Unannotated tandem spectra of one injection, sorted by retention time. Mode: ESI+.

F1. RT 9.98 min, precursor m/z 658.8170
strong (>30%): 115.0707 117.0852 157.1182 175.1301 233.1709 291.2153
medium (5-30%): 151.0806 176.1342 349.2567 377.2224 389.2510 447.2887 505.3317 621.4202

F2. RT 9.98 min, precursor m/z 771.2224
strong (>30%): 99.0739 115.0733 117.0877 157.1181 175.1304 233.1721 291.2141 389.2410
medium (5-30%): 159.1353 447.2896 505.3442 530.3913 679.4534 737.5013

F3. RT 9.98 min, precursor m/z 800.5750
strong (>30%): 117.0866 175.1308 233.1696 349.2527 621.4177
medium (5-30%): 157.1184 177.1095 195.1442 291.2118 337.1000 407.3035 505.3409 681.4363 732.5419

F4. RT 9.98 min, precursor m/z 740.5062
strong (>30%): 117.0861 157.1178 175.1302 233.1720
medium (5-30%): 99.0766 115.0705 133.0823 191.1238 291.2137 337.1019 349.1848 349.2581 607.4039 740.5124

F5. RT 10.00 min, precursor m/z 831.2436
strong (>30%): 99.0739 115.0714 117.0864 157.1195 175.1281 233.1732 291.2177 831.2435
medium (5-30%): 101.0555 133.0782 147.0949 184.0738 560.3978 829.5900

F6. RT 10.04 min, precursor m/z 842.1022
strong (>30%): 115.0715 117.0870 175.1289 186.1209 233.1716 244.1618 273.1818 349.2615 447.2933 563.3700 621.4163 682.6299 839.6202 842.1028

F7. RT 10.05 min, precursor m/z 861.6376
strong (>30%): 115.0710 117.0868 157.1184 175.1299 233.1724 349.2576 447.2975
medium (5-30%): 176.1347 197.1100 234.1728 271.2062 291.2136 491.3210 853.6172

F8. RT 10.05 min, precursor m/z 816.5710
strong (>30%): 99.0775 117.0875 175.1271 233.1711 291.2187
medium (5-30%): 87.0390 101.0934 115.0703 133.0824 157.1190 177.1054 337.1011 389.2575 816.5784

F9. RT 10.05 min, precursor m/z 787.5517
strong (>30%): 115.0695 117.0865 157.1194 175.1284 233.1708 445.2304
medium (5-30%): 133.0823 159.1329 186.1225 191.1252 215.1386 447.2816 621.4200 695.4569

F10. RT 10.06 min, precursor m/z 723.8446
strong (>30%): 117.0875 157.1192 175.1298 186.1206 233.1718 447.2872
medium (5-30%): 99.0752 115.0710 273.1852 291.2141 389.2519 505.3334 563.3786 679.4580

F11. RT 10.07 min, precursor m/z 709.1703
strong (>30%): 365.1344
medium (5-30%): 117.0867 157.1178 175.1285 233.1735 366.1378
weak (<5%): 87.0380 133.0804 215.1623 291.2159 349.2616 367.1401 407.3058 447.2826

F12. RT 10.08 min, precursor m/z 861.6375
strong (>30%): 117.0886 157.1174 175.1295 186.1208 233.1714 291.2122 349.2563
medium (5-30%): 87.0396 99.0769 159.1336 407.2929 465.3386 563.3848 861.6494

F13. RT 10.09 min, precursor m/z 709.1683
strong (>30%): 365.1337
medium (5-30%): 115.0705 117.0866 157.1172 175.1293 233.1706 291.2155 366.1392
weak (<5%): 99.0761 133.0836 159.1396 197.1156 215.1608 367.1384

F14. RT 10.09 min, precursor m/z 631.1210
strong (>30%): 117.0870 175.1286 233.1733 291.2137 505.3385 521.3298
medium (5-30%): 147.0989 157.1189 389.2497 447.2889 463.2837 475.3122 563.3793 579.3673

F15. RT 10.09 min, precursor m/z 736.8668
strong (>30%): 117.0862 157.1180 175.1293 233.1718
medium (5-30%): 87.0383 133.0807 166.1274 215.1613 291.2145 389.2487 447.2923 473.2970 505.3326 727.4401

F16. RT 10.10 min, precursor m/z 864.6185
strong (>30%): 117.0857 157.1181 175.1295 215.1432 233.1745 291.2123 864.6106
medium (5-30%): 99.0757 115.0712 166.1229 295.1932 360.2391 407.2930 861.6359

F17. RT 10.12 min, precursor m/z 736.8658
strong (>30%): 117.0871 157.1190 175.1294 233.1731
medium (5-30%): 99.0760 133.0809 176.1362 177.1150 291.2130 292.2143 404.2338 549.3630 621.4144 727.4443

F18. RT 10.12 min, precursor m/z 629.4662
strong (>30%): 115.0705 117.0854 133.0794 157.1181 175.1310 233.1724 291.2155 389.2508 447.2937 579.3727
medium (5-30%): 186.1165 337.0952 365.2421 563.3761

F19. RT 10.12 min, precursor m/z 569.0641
strong (>30%): 117.0853 175.1283 233.1728 337.0978 389.2485 445.2745 447.2913 467.2985 505.3375 564.3804
medium (5-30%): 267.1693 351.2198 380.2512 563.3768

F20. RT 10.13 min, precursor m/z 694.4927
strong (>30%): 115.0714 117.0877 157.1167 175.1297 233.1702
medium (5-30%): 99.0762 177.1118 191.1248 206.1405 234.1746 291.2202 337.1060 389.2490 477.3016

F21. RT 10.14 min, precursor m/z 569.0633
strong (>30%): 117.0859 175.1318 197.1115 331.2071 337.1023 371.2351 389.2500 447.2933 448.2942 467.3141 505.3337 563.3789
medium (5-30%): 233.1712 561.3455

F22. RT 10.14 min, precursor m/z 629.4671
strong (>30%): 117.0876 157.1181 175.1290 233.1717 291.2124 349.2628 389.2518 447.2939 505.3320
medium (5-30%): 249.1653 313.1992 347.2053 563.3738 621.4099

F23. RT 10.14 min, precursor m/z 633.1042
strong (>30%): 117.0867 157.1239 175.1299 186.1215 233.1714 234.1737 244.1647 389.2498 447.2864 505.3304 521.3259 563.3726 579.3642 621.4146

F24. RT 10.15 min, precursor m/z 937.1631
strong (>30%): 157.1185 233.1716 934.6901 937.1571
medium (5-30%): 99.0753 117.0869 159.1382 175.1325 194.1201 215.1650 347.2024 407.2880 926.1736 935.1846

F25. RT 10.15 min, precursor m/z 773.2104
strong (>30%): 99.0749 115.0718 117.0870 157.1182 175.1296 233.1712
medium (5-30%): 133.0812 159.1338 176.1281 230.1472 291.2126 389.2556 477.3002 535.3489

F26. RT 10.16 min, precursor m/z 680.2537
strong (>30%): 337.1024 365.1340
medium (5-30%): 338.1058 366.1375
weak (<5%): 367.1402

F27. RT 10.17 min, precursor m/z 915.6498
strong (>30%): 117.0875 157.1172 159.1329 175.1281 186.1210 233.1721 234.1753 273.1868 447.2900 915.6437
medium (5-30%): 115.0714 621.4179 767.5035 913.6744

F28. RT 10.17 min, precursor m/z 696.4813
strong (>30%): 117.0849 157.1185 175.1280 233.1717 505.3364 693.5607
medium (5-30%): 176.1331 177.1106 249.1679 283.1724 447.2903 563.3724 609.3811 621.4393

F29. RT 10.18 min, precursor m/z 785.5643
strong (>30%): 115.0708 117.0878 157.1172 175.1291 233.1719
medium (5-30%): 133.0828 159.1361 176.1308 215.1636 291.2146 349.2541 445.2314 465.3434 753.4977

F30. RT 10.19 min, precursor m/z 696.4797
strong (>30%): 117.0863 157.1160 175.1292 233.1725 291.2153 505.3315 563.3665
medium (5-30%): 99.0784 133.0821 337.1051 447.2968 461.2906 621.4223 693.5523

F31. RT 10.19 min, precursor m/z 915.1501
strong (>30%): 912.6693 913.1738 915.1470
medium (5-30%): 117.0844 175.1301 201.1275 215.1578 233.1740 244.1619 291.2142 311.2943 331.2314 445.3430 547.4041

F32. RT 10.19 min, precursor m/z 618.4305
strong (>30%): 115.0705 117.0862 175.1284 233.1719 313.1999 337.0997 389.2494 447.2882 477.3043 505.3356 563.3739 593.3820
medium (5-30%): 291.2157 535.3424

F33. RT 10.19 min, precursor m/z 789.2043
strong (>30%): 115.0736 117.0872 157.1183 175.1294 233.1724 291.2132
medium (5-30%): 99.0752 159.1350 177.1082 186.1183 234.1738 787.2153 787.5467 789.2012

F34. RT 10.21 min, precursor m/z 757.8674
strong (>30%): 115.0699 117.0864 133.0800 157.1190 175.1290 233.1699 291.2101 337.1043 445.2293
medium (5-30%): 99.0763 273.2005 338.1050 349.2565 757.8783

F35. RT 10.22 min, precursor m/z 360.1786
strong (>30%): 105.0288 163.0721
medium (5-30%): 77.0324 106.0315
weak (<5%): 79.0486 105.0704 149.0927 149.1280 158.9615 164.0823 251.2206 261.1173 283.0974

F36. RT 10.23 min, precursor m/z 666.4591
strong (>30%): 117.0863 157.1192 175.1284 177.1077 233.1701 291.2109
medium (5-30%): 115.0689 215.1526 337.1053 338.1018 367.2701 449.2691 521.3358 563.3690

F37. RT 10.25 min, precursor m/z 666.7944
strong (>30%): 115.0701 117.0864 157.1181 175.1300 233.1708
medium (5-30%): 133.0823 186.1229 291.2124 337.1078 407.2964 447.2915 505.3330 549.3558 593.3893

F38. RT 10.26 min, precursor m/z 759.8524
strong (>30%): 115.0720 117.0856 157.1193 175.1309 177.1075 233.1723 337.1048 349.2563 445.2351 679.4589
medium (5-30%): 133.0828 291.2136 739.4745 759.8448

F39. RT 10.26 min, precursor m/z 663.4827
strong (>30%): 99.0755 115.0719 117.0865 157.1187 175.1292 177.1086 233.1747 291.2131
medium (5-30%): 133.0790 159.1340 186.1233 215.1574 425.3097 447.2881

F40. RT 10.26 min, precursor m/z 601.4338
strong (>30%): 115.0721 117.0885 175.1294 233.1742 255.1522 337.0959 365.1300 375.2373 389.2551 433.2751 447.2896 505.3350
medium (5-30%): 291.2139 434.2791

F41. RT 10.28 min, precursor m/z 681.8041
strong (>30%): 337.1024 365.1339
medium (5-30%): 338.1059 366.1372
weak (<5%): 117.0871 157.1190 175.1295 233.1685 367.1384

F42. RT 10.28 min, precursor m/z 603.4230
strong (>30%): 108.0830 117.0855 175.1292 233.1733 337.1020 353.2484 365.1299 407.2968 433.2751 447.2966 491.3123 505.3360 549.3625 563.3755

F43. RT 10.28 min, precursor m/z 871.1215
strong (>30%): 117.0872 159.1344 175.1309 233.1707 291.2115 505.3332 737.4951 868.6394 871.1202
medium (5-30%): 157.1203 215.1467 251.1841 273.1844 425.3087

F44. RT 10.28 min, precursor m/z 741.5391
strong (>30%): 117.0854 157.1194 175.1308 233.1731 291.2173
medium (5-30%): 99.0770 115.0725 133.0791 159.1354 176.1342 177.1109 283.1779 349.2605 505.3346

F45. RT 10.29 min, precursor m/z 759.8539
strong (>30%): 99.0769 115.0701 117.0869 157.1185 175.1295 233.1711 291.2113 445.2273
medium (5-30%): 133.0807 177.1106 197.1136 446.2334 679.4617 759.8514

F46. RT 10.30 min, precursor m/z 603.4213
strong (>30%): 115.0709 117.0870 313.1937 324.2028 337.1030 375.2388 389.2483 433.2674 447.2918 491.3060 505.3354 549.3521 563.3734 564.3846

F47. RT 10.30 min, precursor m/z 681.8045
strong (>30%): 337.1017 365.1331
medium (5-30%): 338.1052 366.1368
weak (<5%): 117.0873 175.1298 233.1720 339.1099 367.1395

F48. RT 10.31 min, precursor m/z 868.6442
strong (>30%): 117.0873 157.1194 175.1288 233.1718 244.1672 273.1886 291.2136 563.3729 737.4935
medium (5-30%): 270.7092 357.7664 465.3421 505.3352 679.4561

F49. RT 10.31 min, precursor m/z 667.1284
strong (>30%): 115.0715 117.0855 157.1194 175.1294 226.9525 233.1699 291.2112 389.2540 447.2915 505.3349 507.3159 565.3500 621.4144
medium (5-30%): 177.1092

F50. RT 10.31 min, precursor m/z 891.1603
strong (>30%): 117.0869 157.1176 159.1342 175.1321 233.1720 244.1612 273.1820 291.2143 607.3987 679.4551 781.5284 891.1639
medium (5-30%): 115.0702 433.2729

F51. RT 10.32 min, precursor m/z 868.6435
strong (>30%): 117.0871 157.1183 175.1287 186.1214 215.1391 233.1722 291.2153 868.6404
medium (5-30%): 244.1647 273.1861 505.3349 563.3708 616.4542 679.4515

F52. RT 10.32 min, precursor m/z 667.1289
strong (>30%): 115.0708 117.0857 157.1179 175.1277 177.1094 186.1189 233.1737 389.2515 447.2932 449.2693 505.3388 507.3121 563.3810 621.4186

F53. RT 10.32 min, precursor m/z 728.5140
strong (>30%): 117.0871 157.1178 175.1297 233.1733 291.2145 726.1593
medium (5-30%): 115.0698 177.1073 191.1291 313.1979 337.0952 637.4039 725.8290 726.5212

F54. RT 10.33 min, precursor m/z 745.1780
strong (>30%): 115.0698 117.0858 133.0811 157.1181 175.1291 233.1741 291.2144
medium (5-30%): 191.1258 215.1418 234.1730 447.2910 505.3298 563.3679 743.5184

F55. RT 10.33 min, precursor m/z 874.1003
strong (>30%): 175.1287 186.1184 215.1406 233.1736 244.1620 447.2861 505.3350 871.1182 871.6208 872.1274 874.1032
medium (5-30%): 117.0869 563.3738 679.4592

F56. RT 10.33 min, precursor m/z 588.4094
strong (>30%): 117.0854 157.1190 175.1304 233.1707 291.2158 313.1957 337.1021 389.2497 438.2882 447.2917 496.3365 505.3288 506.3287 563.3746

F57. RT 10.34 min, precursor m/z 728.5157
strong (>30%): 115.0722 117.0872 157.1169 175.1294 233.1728 725.8273
medium (5-30%): 291.2195 311.2061 337.1068 449.2686 709.4879 725.4745 726.1634 726.4759

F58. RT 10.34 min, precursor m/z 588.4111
strong (>30%): 117.0879 175.1284 186.1166 215.1395 233.1742 291.2150 331.2108 389.2507 447.2903 505.3359 563.3740
medium (5-30%): 273.1612 337.0992 467.3203

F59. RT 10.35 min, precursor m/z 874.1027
strong (>30%): 175.1285 233.1703 273.1826 621.4169 679.4588 871.1245 871.6287 874.1042
medium (5-30%): 157.1182 186.1214 215.1396 447.2921 563.3796 872.1235

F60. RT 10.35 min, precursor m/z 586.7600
strong (>30%): 117.0856 389.2451 447.2861 505.3326 563.3820 584.4623
medium (5-30%): 175.1297 215.1490 233.1751 331.2082 467.3060 506.3544 564.3719 583.4735

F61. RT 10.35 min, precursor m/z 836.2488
strong (>30%): 115.0721 117.0878 157.1193 175.1287 233.1692
medium (5-30%): 99.0751 101.0926 159.1344 205.1388 283.1757 291.2144 349.2621 504.3250 836.2521

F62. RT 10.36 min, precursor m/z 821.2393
strong (>30%): 117.0864 157.1191 175.1290 233.1714 656.6113
medium (5-30%): 87.0403 115.0707 159.1317 166.1197 191.1246 197.1085 291.2137 407.3001 496.3224

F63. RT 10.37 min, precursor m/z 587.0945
strong (>30%): 117.0862 157.1189 175.1297 233.1725 331.2054 389.2484 447.2937 505.3352 563.3741
medium (5-30%): 115.0713 186.1237 337.1007 496.3293 584.4648

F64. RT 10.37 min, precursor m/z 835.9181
strong (>30%): 115.0709 117.0872 133.0832 157.1175 159.1355 175.1297 177.1075 233.1755 291.2164
medium (5-30%): 186.1196 215.1614 230.1487 621.4135 834.2621

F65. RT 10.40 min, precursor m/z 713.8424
strong (>30%): 115.0721 117.0869 133.0841 157.1194 175.1291 233.1712 291.2156
medium (5-30%): 99.0754 159.1305 205.1387 215.1608 234.1734 525.3389 593.3766

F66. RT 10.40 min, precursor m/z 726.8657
strong (>30%): 115.0717 157.1190 175.1307 233.1711
medium (5-30%): 99.0754 117.0870 173.0900 186.1217 191.1251 195.1081 215.1396 291.2149 337.1059 383.2659

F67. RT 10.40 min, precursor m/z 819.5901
strong (>30%): 115.0707 117.0877 133.0825 157.1198 175.1281 215.1616 233.1727 819.5953
medium (5-30%): 159.1354 177.1082 234.1760 407.3022 656.6158 657.6213

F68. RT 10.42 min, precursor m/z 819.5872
strong (>30%): 99.0740 115.0704 117.0870 157.1189 175.1300 233.1731 656.6142
medium (5-30%): 133.0800 177.1105 264.1792 349.2581 465.2599 638.6091 819.5841

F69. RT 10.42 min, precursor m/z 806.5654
strong (>30%): 99.0754 115.0696 133.0812 157.1174 175.1296
medium (5-30%): 116.0760 117.0872 159.1346 233.1743 291.2153 349.2549 407.2985 465.3405 676.4757

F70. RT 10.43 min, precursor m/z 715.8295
strong (>30%): 117.0863 157.1180 175.1289 233.1728
medium (5-30%): 99.0764 115.0711 173.0930 176.1325 186.1199 273.1921 391.2224 439.2693 565.3503 665.4377

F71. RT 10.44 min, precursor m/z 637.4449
strong (>30%): 115.0706 117.0868 157.1171 175.1291 233.1704 291.2151 389.2503 419.2578 477.3020 505.3283 593.3842 621.4171
medium (5-30%): 429.2810 535.3427

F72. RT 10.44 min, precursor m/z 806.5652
strong (>30%): 117.0866 157.1192 161.1130 175.1302
medium (5-30%): 99.0752 115.0699 133.0813 177.1057 233.1685 291.2171 337.0996 347.2445 349.2549 767.5159

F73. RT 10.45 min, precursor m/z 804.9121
strong (>30%): 99.0750 115.0718 117.0867 157.1194 175.1295 233.1715 291.2137
medium (5-30%): 133.0807 159.1364 177.1053 205.1401 283.1715 362.9218 367.2323

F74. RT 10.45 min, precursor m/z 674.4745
strong (>30%): 337.1004 365.1330
medium (5-30%): 99.0758 115.0720 157.1154 163.0719 175.1364 226.9488 233.1692 291.2119 361.1760 371.2409 447.2910 505.3347

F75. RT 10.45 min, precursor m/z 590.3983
strong (>30%): 175.1270 233.1723 389.2468 447.2883 563.3733 587.5511 588.5533 590.3970
medium (5-30%): 117.0893 313.1913 337.1017 429.2766 487.3222 506.3311

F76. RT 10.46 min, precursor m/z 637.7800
strong (>30%): 117.0878 157.1189 175.1311 291.2175 389.2492 409.2608 419.2628 447.2885 477.3044 505.3379 563.3710 564.3803 593.3928 621.4122

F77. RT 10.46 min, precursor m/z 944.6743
strong (>30%): 117.0877 157.1189 175.1323 233.1711 942.1791 942.6956 944.6746
medium (5-30%): 230.1546 291.2150 407.2925 419.2670 767.5121 941.6999 942.2471

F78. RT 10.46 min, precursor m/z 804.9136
strong (>30%): 117.0863 133.0837 157.1187 159.1311 175.1305 233.1704 291.2166
medium (5-30%): 99.0768 115.0729 147.0956 177.1113 226.9482 350.2533 738.5477

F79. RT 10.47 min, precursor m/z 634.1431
strong (>30%): 117.0856 157.1180 175.1313 233.1762 361.2141 389.2520 419.2583 447.2923 563.3732 621.4210
medium (5-30%): 197.1107 291.2154 505.3392 535.3435

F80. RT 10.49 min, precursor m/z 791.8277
strong (>30%): 117.0771 157.1047 175.1168 233.1526 291.1899
medium (5-30%): 99.0707 101.0829 133.0698 177.0953 215.1429 245.1319 407.2577 463.2578 651.3593

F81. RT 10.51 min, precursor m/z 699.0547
strong (>30%): 115.0529 117.0675 157.0942 175.1012 233.1342 291.1661
medium (5-30%): 133.0589 206.1026 215.1063 221.0964 419.1923 505.2563 621.3165 667.3146

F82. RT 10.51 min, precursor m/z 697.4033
strong (>30%): 117.0682 175.1030 233.1348
medium (5-30%): 87.0262 115.0516 157.0907 173.0870 215.1076 215.1260 273.1407 291.1674 389.1845 435.1940 637.3043

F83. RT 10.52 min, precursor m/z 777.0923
strong (>30%): 115.0515 117.0673 157.0946 175.1025 297.0317 297.1487 355.0134 371.0431 445.0450
medium (5-30%): 299.0132 356.0126 372.0457 373.0392 774.4053

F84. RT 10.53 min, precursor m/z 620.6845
strong (>30%): 115.0551 117.0691 175.1004 233.1359 337.0487
medium (5-30%): 157.0920 215.1312 389.1951 489.2369 491.2258 505.2496 549.2730 563.2887 607.2932

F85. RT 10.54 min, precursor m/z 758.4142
strong (>30%): 117.0690 157.0920 159.1079 175.1024 186.0911 215.1083 233.1339 291.1657 445.1586 447.2213 563.2822 723.3778
medium (5-30%): 176.1083 446.1696

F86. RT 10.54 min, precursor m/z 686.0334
strong (>30%): 117.0677 157.0950 175.1015 233.1349
medium (5-30%): 99.0596 115.0499 263.1410 349.1997 361.1613 389.1838 429.0222 526.2568 621.3170 651.3242

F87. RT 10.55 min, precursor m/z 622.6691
strong (>30%): 115.0528 117.0705 157.0936 175.1023 197.0820 233.1336 291.1678 313.1496 389.1844 433.2045 447.2266 491.2401 563.2882 607.3086

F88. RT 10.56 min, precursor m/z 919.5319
strong (>30%): 99.0590 117.0658 157.0938 175.1008 186.0905 215.1105 233.1369 291.1657 349.1992 407.2433 665.3518 915.6579 916.6470 919.5288

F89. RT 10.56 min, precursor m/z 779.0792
strong (>30%): 115.0515 117.0679 133.0591 157.0958 159.1105 175.1021 177.0793 233.1356 777.0831
medium (5-30%): 99.0611 197.0786 311.1560 341.1643 695.3387

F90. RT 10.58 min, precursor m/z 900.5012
strong (>30%): 117.0691 157.0947 159.1080 175.1028 215.1181 233.1358 273.1451 291.1669 447.2193 563.2795 621.3187 795.4268 898.0245 900.4991

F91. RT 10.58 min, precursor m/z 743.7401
strong (>30%): 117.0676 175.1002 233.1350 291.1688 505.2581 563.2855 621.3218 679.3509 737.3763
medium (5-30%): 115.0553 157.0946 159.1079 226.9135 273.1422

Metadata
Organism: Mus musculus
Instrument: maXis
Material: feces
Strain: C57BL/6NHsd
Project: Letrozole Treated Mice Fecal Metabolome
Repository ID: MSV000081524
